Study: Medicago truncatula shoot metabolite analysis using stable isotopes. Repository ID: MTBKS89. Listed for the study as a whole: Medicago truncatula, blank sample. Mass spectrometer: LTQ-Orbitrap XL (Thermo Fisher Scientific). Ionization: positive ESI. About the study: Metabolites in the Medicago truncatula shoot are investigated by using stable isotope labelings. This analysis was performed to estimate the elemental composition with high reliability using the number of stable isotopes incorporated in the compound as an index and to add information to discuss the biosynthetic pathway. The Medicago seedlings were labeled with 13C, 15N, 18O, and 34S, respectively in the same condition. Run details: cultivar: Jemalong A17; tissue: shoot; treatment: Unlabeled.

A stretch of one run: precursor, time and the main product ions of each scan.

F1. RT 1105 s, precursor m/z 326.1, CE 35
strong (>30%): 291.0 231.1
medium (5-30%): 249.0 290.4 273.2 280.1
weak (<5%): 105.0 127.1 308.1

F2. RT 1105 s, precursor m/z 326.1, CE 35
strong (>30%): 290.9
medium (5-30%): 231.0 249.0 273.1 292.1 280.2
weak (<5%): 105.1 127.1 309.2

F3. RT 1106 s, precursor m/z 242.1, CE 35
strong (>30%): 224.1
weak (<5%): 196.0 84.1

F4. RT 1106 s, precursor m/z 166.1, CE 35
strong (>30%): 120.0
medium (5-30%): 149.1

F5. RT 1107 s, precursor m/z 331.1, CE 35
strong (>30%): 287.2
medium (5-30%): 245.2 271.0 313.2
weak (<5%): 227.1

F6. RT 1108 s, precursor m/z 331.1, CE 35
strong (>30%): 287.3
medium (5-30%): 313.2 245.2 271.2
weak (<5%): 227.1 285.1 269.2

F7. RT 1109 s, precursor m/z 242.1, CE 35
strong (>30%): 224.1
weak (<5%): 196.1 214.2 84.0

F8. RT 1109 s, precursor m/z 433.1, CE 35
strong (>30%): 127.1
medium (5-30%): 307.0 289.0
weak (<5%): 389.3

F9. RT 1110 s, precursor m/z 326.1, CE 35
strong (>30%): 290.9
medium (5-30%): 231.1 249.0 273.1
weak (<5%): 127.0 105.0

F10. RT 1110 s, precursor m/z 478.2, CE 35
strong (>30%): 433.1
medium (5-30%): 432.4 459.5 460.3
weak (<5%): 345.3 320.3 357.3 434.3

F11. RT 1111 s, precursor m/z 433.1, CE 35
strong (>30%): 127.0 128.0
medium (5-30%): 308.1 390.5 416.2 307.3 290.1 389.7 371.2 402.1 388.5 289.2
weak (<5%): 272.1 425.3 352.0 417.1 305.2 398.3 418.2 348.2 347.2 424.7

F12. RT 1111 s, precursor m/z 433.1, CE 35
strong (>30%): 127.0
medium (5-30%): 307.0
weak (<5%): 289.1

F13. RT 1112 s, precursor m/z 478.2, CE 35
strong (>30%): 433.0
medium (5-30%): 463.0 460.3
weak (<5%): 459.5 345.2 320.2 469.3

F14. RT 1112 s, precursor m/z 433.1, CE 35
strong (>30%): 127.1 128.1
medium (5-30%): 390.2 416.2 425.2 388.1 308.2 307.1 371.1
weak (<5%): 387.3 389.3 284.2 344.9 290.3 163.1 289.0 427.9 412.0 418.1 414.4 410.5 319.2

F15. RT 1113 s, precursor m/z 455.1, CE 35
strong (>30%): 329.1
medium (5-30%): 393.3 395.3 185.1 267.1 437.2
weak (<5%): 311.2 353.2 436.2 227.2

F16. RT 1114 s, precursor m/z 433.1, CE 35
strong (>30%): 127.0
medium (5-30%): 307.0
weak (<5%): 289.2

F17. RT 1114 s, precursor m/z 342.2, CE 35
strong (>30%): 324.7 163.0
medium (5-30%): 297.2 117.1 323.8
weak (<5%): 323.2 127.2

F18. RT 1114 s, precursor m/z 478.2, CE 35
strong (>30%): 433.0
medium (5-30%): 462.8 460.2
weak (<5%): 345.2 320.2 457.5 434.1 459.6 442.0 471.8 346.3

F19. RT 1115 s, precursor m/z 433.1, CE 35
strong (>30%): 127.0 128.1 416.1
medium (5-30%): 389.3 390.3 371.3 175.1 353.3 308.1 388.2 307.2 348.0 290.1 209.3 302.1
weak (<5%): 411.0 425.4 424.5 289.2 398.3 402.2 417.1

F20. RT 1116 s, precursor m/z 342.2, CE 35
strong (>30%): 324.7 162.9
medium (5-30%): 117.0 297.2 323.4

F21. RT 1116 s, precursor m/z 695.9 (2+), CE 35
strong (>30%): 687.2 664.5 893.6 593.5 792.5
medium (5-30%): 665.5 393.4 894.7 480.2 351.2 492.5 1022.6 678.3 562.6 599.3 1123.7 798.5 793.7 581.3 268.1 369.2 674.2

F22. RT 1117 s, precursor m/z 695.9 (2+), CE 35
strong (>30%): 687.2 664.5 893.6 593.5
medium (5-30%): 665.6 792.6 393.4 894.6 480.2 351.3 562.7 492.4 678.2 1022.6 599.3 688.2 1123.6 594.5 793.7 798.5 780.4 1124.6

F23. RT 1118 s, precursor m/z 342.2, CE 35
strong (>30%): 324.8 163.0
medium (5-30%): 323.1 297.2 250.1 117.0 323.8
weak (<5%): 295.2 296.2 249.0 305.5 326.3 303.1

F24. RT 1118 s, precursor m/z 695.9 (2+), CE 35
strong (>30%): 664.5 687.2 893.7 593.5 792.6
medium (5-30%): 665.5 393.3 894.7 351.2 480.2 1022.7 492.4 678.3 562.6 1123.7 599.3 798.5 793.6 581.4 674.1 369.3 594.5

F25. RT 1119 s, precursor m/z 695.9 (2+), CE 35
strong (>30%): 687.2 664.5 893.6 593.5
medium (5-30%): 393.4 792.6 665.6 351.3 894.7 480.2 492.6 688.1 678.0 594.6 599.4 369.1 793.7 678.8 563.2 899.5 1123.7 1022.6

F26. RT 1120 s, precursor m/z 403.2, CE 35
strong (>30%): 241.1 385.2 223.1
medium (5-30%): 183.1 154.0 333.1 386.4 139.1 242.2 121.1 205.2
weak (<5%): 335.3 181.1 224.1

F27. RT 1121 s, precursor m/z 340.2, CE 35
strong (>30%): 248.9
medium (5-30%): 304.6 322.7

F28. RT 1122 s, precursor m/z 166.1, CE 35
strong (>30%): 120.0
weak (<5%): 149.1

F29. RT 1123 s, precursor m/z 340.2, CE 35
strong (>30%): 248.9
medium (5-30%): 304.6 322.7
weak (<5%): 266.3

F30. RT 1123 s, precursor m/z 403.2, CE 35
strong (>30%): 241.2 385.3 223.1
medium (5-30%): 183.1 333.3 139.1 121.2 205.2
weak (<5%): 335.3 357.3

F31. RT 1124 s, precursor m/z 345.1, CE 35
strong (>30%): 301.3 271.2 289.2 241.1 227.1
medium (5-30%): 259.1 229.2 245.2 185.1 327.3 326.5 125.1
weak (<5%): 127.1 283.4 167.1 299.3 336.0

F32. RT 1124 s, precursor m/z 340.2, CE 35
strong (>30%): 249.0
medium (5-30%): 322.7 304.7
weak (<5%): 303.8

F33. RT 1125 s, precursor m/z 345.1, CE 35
strong (>30%): 301.1 271.1 289.2 241.1
medium (5-30%): 227.1 229.1 259.1 245.0 327.3 185.1
weak (<5%): 127.0 283.2 125.0 167.2 326.3 299.2

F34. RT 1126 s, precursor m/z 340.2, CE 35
strong (>30%): 248.9
medium (5-30%): 304.7 322.9
weak (<5%): 322.2 303.5 321.3

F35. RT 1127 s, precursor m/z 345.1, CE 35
strong (>30%): 301.2 271.1 289.1 241.2 227.1
medium (5-30%): 229.1 259.2 327.2 245.1 185.2 283.3 326.3 127.0 125.0
weak (<5%): 228.1 299.1 167.1 328.2 336.0 316.8 309.3

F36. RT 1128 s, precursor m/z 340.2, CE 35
strong (>30%): 249.0
medium (5-30%): 304.7 322.8
weak (<5%): 266.2 321.3 304.0

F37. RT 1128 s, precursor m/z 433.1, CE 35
strong (>30%): 127.0
medium (5-30%): 389.2 415.3 163.1 387.2 289.1
weak (<5%): 371.3 306.9 347.1 357.2 414.6 413.3

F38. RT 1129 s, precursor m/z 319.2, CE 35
strong (>30%): 277.2 284.1 302.1
medium (5-30%): 301.2 291.0
weak (<5%): 273.2 205.1 259.2

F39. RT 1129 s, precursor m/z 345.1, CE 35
strong (>30%): 301.3 271.1 327.3 241.2 289.1
medium (5-30%): 227.1 229.1 259.2 245.2 185.1 299.1 228.1 326.2 283.2 335.7 206.2 127.1
weak (<5%): 309.3 125.1 257.2 273.1 316.9

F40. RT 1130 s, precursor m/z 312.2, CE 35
strong (>30%): 294.8
medium (5-30%): 163.0
weak (<5%): 293.4

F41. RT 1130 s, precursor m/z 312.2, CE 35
strong (>30%): 294.9
medium (5-30%): 294.2 163.0
weak (<5%): 293.2

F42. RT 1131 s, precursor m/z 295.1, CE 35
strong (>30%): 166.1 163.0
medium (5-30%): 145.0 120.1 278.1 277.2 259.0 133.1 127.1
weak (<5%): 249.2 276.4 97.1 85.0 250.2

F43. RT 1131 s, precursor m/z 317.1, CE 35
strong (>30%): 185.1 155.1 203.2
medium (5-30%): 299.2
weak (<5%): 271.1 188.1 276.1 308.1

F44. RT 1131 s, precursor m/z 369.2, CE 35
strong (>30%): 182.0 337.0
medium (5-30%): 351.1 336.2 164.1 319.1
weak (<5%): 327.3 333.1

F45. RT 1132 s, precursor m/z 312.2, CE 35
strong (>30%): 295.0
medium (5-30%): 294.3 163.1
weak (<5%): 293.2

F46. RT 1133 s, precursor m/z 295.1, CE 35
strong (>30%): 166.1 163.0
medium (5-30%): 145.0 120.1 133.1 258.8 278.2 127.1 277.1
weak (<5%): 162.4 84.9 150.2

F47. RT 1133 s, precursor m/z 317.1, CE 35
strong (>30%): 185.1 155.1 203.1
medium (5-30%): 299.1
weak (<5%): 187.9

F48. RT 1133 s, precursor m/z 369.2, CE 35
strong (>30%): 182.1 336.9
medium (5-30%): 351.2 336.3 164.2 319.3 333.2
weak (<5%): 350.5 360.0 353.5 323.3

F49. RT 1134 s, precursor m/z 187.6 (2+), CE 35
strong (>30%): 175.9 167.0
medium (5-30%): 146.0
weak (<5%): 115.0 143.0 125.0

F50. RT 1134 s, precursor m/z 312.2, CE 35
strong (>30%): 294.9
medium (5-30%): 294.3 163.1
weak (<5%): 293.3

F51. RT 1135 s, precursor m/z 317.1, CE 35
strong (>30%): 185.1 203.1 155.0
medium (5-30%): 299.3
weak (<5%): 298.6 271.3 231.0 143.1 276.0

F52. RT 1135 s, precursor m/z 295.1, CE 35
strong (>30%): 166.2 162.9
medium (5-30%): 120.1 145.0 150.1 278.2 277.3 127.0 133.0 258.9
weak (<5%): 276.6 97.1 84.9 251.4 241.1

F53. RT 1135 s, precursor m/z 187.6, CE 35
strong (>30%): 175.9 167.0
medium (5-30%): 146.0 114.9
weak (<5%): 125.0 143.0 169.1 97.0 164.0 170.2 144.1 88.0

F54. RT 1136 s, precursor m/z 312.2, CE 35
strong (>30%): 296.0 295.2
medium (5-30%): 303.9 285.3 174.2 271.3 292.1
weak (<5%): 269.2 192.2 267.3 244.3 190.1 299.4 277.2 293.1 278.0 268.2 297.8 140.2 254.2 301.0 304.9

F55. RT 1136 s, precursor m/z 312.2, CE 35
strong (>30%): 295.0
medium (5-30%): 294.3
weak (<5%): 163.0 293.3

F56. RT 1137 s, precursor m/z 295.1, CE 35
strong (>30%): 166.1 163.0
medium (5-30%): 150.1 120.1 145.0 277.2 278.1 259.1 127.0 249.1 132.9 223.7
weak (<5%): 279.3 276.4 286.3 250.2 97.0 285.6 254.2 251.2 85.1 191.0

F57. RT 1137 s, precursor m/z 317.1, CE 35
strong (>30%): 185.0 155.1 203.1 299.1
medium (5-30%): 286.3 271.2 298.5 231.2 273.3 276.1
weak (<5%): 300.3 289.3 308.2 281.0 275.2 205.0 127.0 189.2 272.4 301.3 195.1 253.3

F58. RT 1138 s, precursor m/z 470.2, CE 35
strong (>30%): 452.4 453.2 435.0
medium (5-30%): 417.1 378.2 434.4 220.2 259.1 424.2 426.3 307.8 425.0 438.1 416.1
weak (<5%): 364.1 325.7 411.7 356.4 349.3 222.2 447.8 163.2

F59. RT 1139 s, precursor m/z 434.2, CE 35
strong (>30%): 399.1 255.1
medium (5-30%): 398.5 127.1 237.1 371.1 416.2 389.3 417.0
weak (<5%): 415.2 388.4 289.1 163.0 387.2 353.3

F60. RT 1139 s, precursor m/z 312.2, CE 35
strong (>30%): 294.9
medium (5-30%): 163.0
weak (<5%): 271.1 293.6 267.2 284.2 303.1 266.1

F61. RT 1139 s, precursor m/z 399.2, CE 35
strong (>30%): 237.1 163.1
medium (5-30%): 131.0 219.2 201.2 381.2
weak (<5%): 161.1 205.2 148.1

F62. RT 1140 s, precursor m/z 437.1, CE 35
strong (>30%): 421.2 259.2 277.2
medium (5-30%): 359.2 408.2 203.2 396.2 424.3 341.3 202.1 393.3 201.0 409.4 422.3 395.3 394.4 420.2 185.1
weak (<5%): 243.4 323.2 392.3 403.3

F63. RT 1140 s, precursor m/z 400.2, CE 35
strong (>30%): 365.0 237.1 347.0 135.1 163.2
medium (5-30%): 231.1 364.4 383.0 238.2 131.0 164.2 382.4 213.1 243.2 219.1
weak (<5%): 201.1 381.3 132.1 161.1 329.1 355.2 205.2
